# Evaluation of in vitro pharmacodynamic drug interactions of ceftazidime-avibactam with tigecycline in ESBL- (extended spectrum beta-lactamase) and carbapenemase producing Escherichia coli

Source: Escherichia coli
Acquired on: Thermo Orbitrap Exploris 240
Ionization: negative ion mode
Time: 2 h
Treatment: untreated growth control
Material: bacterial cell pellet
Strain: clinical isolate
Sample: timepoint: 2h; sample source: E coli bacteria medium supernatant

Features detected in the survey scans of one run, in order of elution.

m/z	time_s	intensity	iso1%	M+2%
245.114	658	1.4e6	10	1
288.120	659	1.0e6	11	1
73.030	659	3.7e5	-	-
158.939	659	2.5e5	-	-
310.102	659	1.1e5	-	-
131.035	660	3.7e5	-	-
271.037	661	1.2e5	8	-
61.018	661	2.0e6	-	-
249.055	661	8.5e5	8	4
128.035	661	8.4e4	-	-
116.929	663	4.2e5	-	-
156.991	665	5.8e5	-	-
172.958	666	2.1e5	-	-
61.018	666	1.9e6	-	-
127.001	666	2.8e5	-	-
278.019	668	1.3e5	-	-
235.954	670	6.7e4	-	-
73.030	671	4.0e5	-	-
272.883	671	1.3e5	-	-
116.929	671	4.5e5	-	-
208.935	671	1.3e5	-	-
160.083	672	7.8e5	-	-
131.035	672	2.8e5	-	-
268.086	672	2.2e5	11	-
410.062	673	1.1e5	-	-
350.041	673	8.0e4	-	-
426.036	673	6.7e4	-	-
89.024	674	3.4e5	-	-
673.099	674	7.9e4	-	-
695.080	674	7.0e4	-	-
73.030	675	4.3e5	-	-
65.015	675	1.6e5	-	-
657.124	675	1.4e5	27	-
651.117	675	1.1e5	29	-
134.047	675	7.9e4	-	-
697.103	675	7.3e4	-	-
61.018	676	2.1e6	-	-
328.059	676	1.4e6	11	5
406.002	676	9.3e5	13	6
307.075	676	6.3e5	-	-
